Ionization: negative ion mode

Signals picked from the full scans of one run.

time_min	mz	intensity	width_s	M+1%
4.70	562.902	2.1e4	21	46
4.70	576.065	1.7e4	21	38
4.72	446.924	3.4e4	21	-
4.72	448.921	3.0e4	23	23
4.72	560.906	2.2e4	21	-
4.72	676.884	2.0e4	17	60
4.74	136.480	1.8e4	7	-
4.77	587.908	5.0e4	14	-
4.77	674.889	2.4e4	15	-
4.77	702.887	2.2e4	14	-
4.77	675.889	1.9e4	14	-
4.77	590.901	1.8e4	15	42
4.77	701.890	1.6e4	12	-
4.77	816.869	1.4e4	12	-
4.77	958.847	1.4e4	11	-
4.79	615.904	8.1e4	12	-
4.79	586.907	6.4e4	14	-
4.79	729.885	5.5e4	12	-
4.79	588.904	4.8e4	14	-
4.79	728.884	4.2e4	12	-
4.79	844.865	3.1e4	11	-
4.79	589.905	3.0e4	14	-
4.79	845.865	2.8e4	9	59
4.79	158.979	2.3e4	17	-
4.79	843.866	2.0e4	9	60
4.79	788.873	2.0e4	12	66
4.79	842.865	1.6e4	11	-
4.79	730.384	1.4e4	9	-
4.81	500.921	2.8e5	14	-
4.81	501.922	1.5e5	14	8
4.81	502.918	1.5e5	14	41
4.81	614.902	1.1e5	12	-
4.81	616.901	7.2e4	14	51
4.81	730.883	6.1e4	12	64
4.81	472.926	4.0e4	14	47
4.81	673.894	2.1e4	12	41
4.81	672.893	2.0e4	12	65
4.81	700.889	1.8e4	12	-
4.81	703.886	1.8e4	14	68
4.81	786.875	1.5e4	11	76
4.83	272.959	4.4e5	14	25
4.83	386.940	2.4e5	15	37
4.83	516.899	6.5e4	10	38
4.83	402.918	4.3e4	13	23
4.83	288.937	2.9e4	13	-
4.83	630.880	2.8e4	9	61
4.83	136.480	2.1e4	7	-
4.83	558.912	2.0e4	12	-
4.83	746.859	1.8e4	9	52
4.83	745.862	1.5e4	8	-
4.85	602.885	1.9e4	11	-
4.85	744.860	1.6e4	11	-
4.95	332.943	1.8e4	15	-
5.03	875.332	1.9e4	21	41
5.08	659.398	2.0e4	19	35
5.08	884.786	1.4e4	11	68
5.12	348.103	1.9e4	19	14
5.12	218.962	1.9e4	22	9
5.27	565.049	3.8e5	7	14
5.27	603.005	1.2e5	7	17
5.27	686.967	7.8e4	5	-
5.27	670.993	3.6e4	7	-
5.27	535.039	2.3e4	7	-
5.27	770.929	2.3e4	5	-
5.27	854.892	1.8e4	7	-
5.27	282.525	1.5e4	7	-
5.30	600.781	2.4e4	16	-
5.30	516.819	1.6e4	16	-
5.33	280.909	3.8e4	17	-
5.33	684.743	2.7e4	16	-
5.33	706.674	2.1e4	7	-
5.36	638.686	2.8e4	8	-
5.36	554.724	2.7e4	7	-
5.36	722.647	2.5e4	8	-
5.36	622.712	2.2e4	7	-
5.36	806.609	2.1e4	7	-
5.36	470.762	2.0e4	7	-
5.36	790.636	1.9e4	7	-
5.36	640.684	1.6e4	7	-
5.36	724.645	1.6e4	8	-
5.38	448.832	6.2e4	16	-
5.38	450.830	1.8e4	17	-
5.38	936.629	1.6e4	14	-
5.41	852.667	2.4e4	14	-
5.41	1020.591	1.5e4	11	-
5.43	259.023	4.0e4	7	-
5.43	534.791	2.5e4	16	-
5.43	342.984	2.3e4	9	-
5.43	868.736	2.2e4	7	-
5.43	784.774	2.1e4	6	-
5.43	709.751	1.4e4	4	-
5.45	700.717	1.0e5	14	17
5.45	616.755	9.4e4	14	10
5.45	784.679	9.1e4	12	26
5.45	868.641	7.7e4	12	26
5.45	532.793	7.1e4	16	-
5.45	952.603	5.7e4	12	28
5.45	364.870	5.3e4	17	-
5.45	800.749	5.3e4	7	-
5.45	594.869	5.2e4	7	-
5.45	884.709	4.4e4	7	-
5.45	510.907	3.6e4	7	-
5.45	678.831	3.5e4	7	-
5.45	1038.563	3.5e4	10	-
5.45	968.673	3.3e4	7	-
5.45	762.792	3.0e4	7	-
5.45	886.708	2.7e4	7	-
5.45	768.705	2.6e4	16	-
5.45	426.946	2.6e4	6	-
5.45	750.685	2.6e4	10	-
5.45	792.665	2.4e4	7	-
5.45	970.671	2.4e4	6	-
5.45	877.627	2.2e4	7	70
5.45	1052.634	2.0e4	6	-
5.45	802.747	1.9e4	7	-
5.45	1054.631	1.7e4	6	-
5.45	718.785	1.6e4	7	-
5.45	1120.526	1.6e4	11	-
5.45	952.700	1.6e4	7	-
5.45	700.813	1.5e4	7	-
5.45	834.647	1.5e4	9	-
5.45	1036.659	1.4e4	7	-
5.45	872.639	1.4e4	9	-
5.48	632.729	3.0e5	10	12
5.48	548.767	2.8e5	12	7
5.48	716.690	2.7e5	10	21
5.48	380.844	2.7e5	13	5
5.48	464.806	2.5e5	13	7
5.48	296.882	2.5e5	13	3
5.48	800.653	2.2e5	10	22
5.48	884.614	1.5e5	10	22
5.48	968.577	7.9e4	10	25
5.48	1052.539	4.9e4	9	36
5.48	759.671	3.7e4	7	44
5.48	674.710	3.7e4	9	-
5.48	804.651	3.5e4	9	-
5.48	720.687	3.3e4	10	-
5.48	1138.499	3.2e4	7	-
5.48	888.613	3.2e4	10	-
5.48	751.684	3.1e4	9	62
5.48	636.725	3.0e4	10	-
5.48	1036.565	2.9e4	12	36
5.48	793.665	2.9e4	10	61
5.48	1136.500	2.7e4	7	-
5.48	675.709	2.7e4	12	56
5.48	667.723	2.6e4	10	-
5.48	758.672	2.6e4	9	-
5.48	709.703	2.6e4	10	52
5.48	835.646	2.5e4	10	54
5.48	972.575	2.5e4	10	-
5.48	666.723	2.4e4	10	-
5.48	708.703	2.3e4	12	-
5.48	843.633	2.3e4	10	-
5.48	552.764	2.1e4	10	-
5.48	1056.534	1.9e4	9	-
5.48	919.608	1.7e4	7	79
5.48	876.627	1.6e4	7	-
5.48	1122.526	1.5e4	14	-
5.50	212.921	1.1e5	15	-
5.50	591.178	1.6e4	13	-
5.53	684.701	1.3e5	6	-
5.53	806.618	1.2e5	6	-
5.53	890.581	1.0e5	7	-
5.53	808.617	7.7e4	9	-
5.53	892.578	6.5e4	7	-
5.53	974.542	6.4e4	9	-
5.53	976.540	5.3e4	6	-
5.53	706.682	3.6e4	6	-
5.53	790.644	3.3e4	6	-
5.53	874.607	2.7e4	7	-
5.53	762.652	2.5e4	7	-
5.53	668.726	2.1e4	7	-
5.53	214.919	1.6e4	17	-
5.53	960.564	1.5e4	9	-
5.55	600.739	1.4e5	6	-
5.55	516.777	1.2e5	6	-
5.55	432.816	9.6e4	6	-
5.64	303.024	1.3e5	7	-
5.64	474.017	7.4e4	5	-
5.64	401.001	3.9e4	5	-
5.67	265.068	1.3e5	7	-
5.67	230.007	2.7e4	10	-
5.67	386.094	1.8e4	7	-
5.70	368.167	1.2e5	7	-
5.70	253.056	2.2e4	11	-
5.73	675.223	3.0e4	7	-
5.73	645.141	1.9e4	10	-
5.76	312.094	2.5e5	8	11
5.76	326.109	4.5e4	7	-
5.76	537.063	3.1e4	6	-
5.76	610.080	1.7e4	9	-
5.76	657.213	1.7e4	6	-
5.76	952.195	1.4e4	8	-
5.78	474.146	8.7e5	9	16
5.78	595.173	3.3e4	9	-
5.78	601.139	2.3e4	14	-
5.78	487.178	1.9e4	7	-
5.78	879.179	1.7e4	8	-
5.78	342.104	1.6e4	8	-
5.80	488.162	1.9e5	8	16
5.80	237.074	4.6e4	8	-
5.82	781.202	9.4e5	9	26
5.82	377.085	9.1e5	9	12
5.82	439.086	5.5e5	13	15
5.82	535.152	3.8e5	11	18
5.82	816.263	2.4e5	8	31
5.82	1123.319	1.9e5	9	40
5.82	387.115	1.8e5	17	13
5.82	877.268	1.7e5	8	30
5.82	341.109	1.1e5	12	12
5.82	729.231	1.1e5	8	29
5.82	830.278	8.1e4	7	33
5.82	188.543	4.7e4	9	-
5.82	390.602	4.5e4	9	-
5.82	195.051	4.4e4	12	-
5.82	683.225	4.0e4	8	-
5.82	537.167	3.8e4	8	-
5.82	1158.381	3.2e4	7	48
5.82	219.543	2.7e4	13	-
5.82	375.115	2.3e4	12	-
5.82	125.696	2.0e4	8	-
5.82	260.404	1.7e4	7	-
5.82	267.576	1.7e4	8	-
5.82	943.255	1.7e4	9	-
5.82	1172.398	1.4e4	5	-
5.84	719.202	6.8e5	8	30
5.84	1061.319	9.3e4	7	34
5.84	359.602	3.1e4	8	-
5.84	667.194	1.8e4	8	-
5.84	1219.385	1.7e4	5	-
5.84	209.030	1.7e4	16	-
5.84	579.178	1.5e4	9	-
5.84	1161.275	1.4e4	7	-
5.87	215.033	8.1e5	10	7
5.87	609.189	2.1e5	9	26
5.87	557.149	7.9e4	11	18
5.87	951.305	3.2e4	8	-
5.89	395.096	3.1e5	10	11
5.89	664.162	6.9e4	7	-
5.89	1007.262	5.4e4	10	49
5.89	619.150	4.7e4	17	26
5.89	1006.277	2.9e4	7	-
5.89	245.043	2.9e4	12	-
5.89	197.549	1.6e4	8	-
5.91	1030.290	5.3e5	6	37
5.91	267.072	1.3e5	10	11
5.91	447.136	1.3e5	9	19
5.91	1166.226	2.7e4	8	-
5.91	107.517	2.2e4	13	-
5.91	322.045	1.9e4	8	-
5.91	619.173	1.4e4	12	-
5.93	688.172	2.3e6	8	24
5.93	526.119	1.7e6	8	17
5.93	346.056	1.3e6	8	11
5.93	665.146	3.6e5	10	22
5.93	693.120	2.8e5	6	20
5.93	277.033	1.9e5	10	8
5.93	556.131	1.4e5	6	-
5.93	373.099	1.4e5	10	12
5.93	786.150	1.3e5	8	22
5.93	1035.237	1.2e5	6	36
5.93	344.087	1.1e5	8	-
5.93	263.060	8.5e4	8	-
5.93	193.035	7.4e4	16	-
5.93	173.028	6.2e4	8	-
5.93	457.097	6.0e4	10	-
5.93	229.393	4.5e4	6	-
5.93	868.238	4.5e4	6	41
5.93	614.136	4.3e4	6	-
5.93	345.104	3.9e4	10	-
5.93	1073.194	3.9e4	6	-
5.93	479.094	3.4e4	6	-
5.93	115.353	2.7e4	5	-
5.93	502.109	1.9e4	11	-
5.93	669.108	1.5e4	6	-
5.95	706.184	9.5e4	6	-
5.95	444.033	8.9e4	9	-
5.95	540.099	8.5e4	8	16
5.95	731.075	3.6e4	6	-
5.95	405.125	2.5e4	17	-
5.95	1040.187	2.4e4	5	-
5.95	567.178	1.5e4	16	-
5.97	323.029	3.8e5	9	9
5.97	225.062	2.9e5	25	7
5.97	503.092	2.8e5	9	15
5.97	223.046	9.5e4	9	-
5.97	670.093	9.5e4	6	19
5.97	179.056	7.9e4	25	-
5.97	824.106	4.6e4	9	-
5.97	528.166	3.5e4	12	28
5.97	658.162	2.7e4	8	-
5.97	517.072	2.6e4	5	-
5.97	473.151	2.2e4	8	-
5.97	533.103	2.0e4	8	-
5.97	161.515	1.6e4	5	-
5.97	586.141	1.4e4	8	-
5.97	277.024	1.4e4	11	-
6.00	399.026	3.1e4	12	-
6.00	401.023	2.3e4	15	-
6.02	704.167	1.1e5	8	27
6.02	542.114	5.0e4	7	-
6.02	709.114	4.7e4	5	-
6.02	487.131	2.1e4	5	-
6.04	362.051	1.3e5	7	-
6.04	643.173	7.2e4	14	23
6.04	315.093	1.9e4	7	-
6.06	371.119	3.0e5	9	15
6.06	533.173	4.9e4	9	-
6.06	841.214	2.3e4	5	-
6.06	825.221	2.3e4	9	-
6.06	663.167	2.3e4	6	-
6.06	483.104	2.1e4	7	-
6.06	499.098	2.0e4	6	-
6.06	538.119	2.0e4	5	-
6.06	576.134	1.7e4	7	-
6.09	191.056	2.0e5	9	7
6.09	383.120	6.9e4	7	-
6.09	532.144	2.1e4	6	-
6.09	414.081	1.5e4	6	-
6.11	362.109	4.4e4	7	-
6.11	352.081	2.9e4	7	-
6.11	415.109	2.4e4	7	-
6.11	508.167	2.3e4	6	-
6.11	514.133	2.0e4	7	-
6.11	748.193	1.8e4	7	-
6.11	524.162	1.7e4	9	-
6.11	780.220	1.7e4	9	-
6.14	611.145	4.9e4	10	24
6.14	401.130	1.6e4	7	-
6.16	209.067	7.4e4	9	-
6.16	389.130	3.6e4	9	18
6.16	207.051	3.0e4	38	-
6.19	551.183	1.6e4	8	-
6.24	191.020	1.4e4	11	-
6.27	337.078	7.4e4	10	10
6.27	683.167	7.4e4	8	28
6.27	353.073	2.2e4	13	-
6.27	259.023	1.5e4	14	-
6.30	647.169	3.9e4	8	24
6.30	378.098	2.4e4	6	-
6.35	322.035	2.2e5	6	9
6.35	645.079	3.7e4	6	-
6.35	664.153	1.9e4	6	-
6.35	683.035	1.8e4	6	-
6.35	660.122	1.8e4	6	-
6.35	502.100	1.5e4	6	-
6.37	323.029	1.0e5	8	11
6.37	644.127	1.0e5	6	-
6.37	682.083	2.7e4	6	-
6.37	663.201	2.5e4	8	27
6.37	218.962	1.6e4	35	-
6.37	646.071	1.6e4	6	-
6.37	419.060	1.6e4	8	-
6.37	666.109	1.6e4	6	-
6.37	357.060	1.5e4	6	-
6.37	499.131	1.4e4	6	-
6.40	643.174	1.8e5	6	28
6.40	321.083	1.8e5	8	12
6.40	684.142	9.6e4	8	25
6.40	645.119	8.2e4	8	27
6.40	501.147	5.6e4	8	22
6.40	545.137	4.1e4	8	23
6.40	527.126	3.8e4	8	18
6.40	681.130	3.8e4	6	22
6.40	372.071	3.4e4	8	-
6.40	694.162	2.8e4	8	22
6.40	665.158	2.6e4	8	23
6.40	223.046	2.2e4	12	-
6.40	303.072	1.6e4	10	-
6.40	529.072	1.5e4	5	-
6.43	362.051	1.3e5	7	11
6.43	205.035	6.9e4	7	-
6.43	722.098	2.3e4	7	-
6.43	586.105	2.0e4	7	-
6.43	542.115	2.0e4	7	-
6.43	568.094	1.8e4	7	-
6.46	513.111	7.1e4	7	21
6.46	554.079	6.0e4	9	-
6.46	290.088	1.6e4	7	-
6.49	397.063	5.6e4	7	-
6.52	306.076	1.5e4	12	-
6.55	391.032	2.2e5	5	-
6.55	390.036	5.7e4	5	-
6.55	625.162	2.0e4	8	-
6.55	666.138	1.5e4	6	-
6.55	757.204	1.4e4	10	-
6.58	191.020	8.8e5	12	6
6.58	383.046	5.2e5	12	13
6.58	821.209	4.5e4	8	-
6.58	629.183	3.3e4	6	-
6.58	575.073	3.0e4	6	-
6.58	191.524	2.7e4	10	-
6.58	767.100	2.2e4	6	-
6.58	869.220	1.4e4	8	-
6.66	627.985	6.5e4	15	28
6.68	225.062	9.6e4	40	7
6.68	613.014	4.0e4	17	18
6.68	435.958	3.4e4	24	-
6.68	569.172	1.5e4	11	-
6.71	421.003	2.4e5	22	14
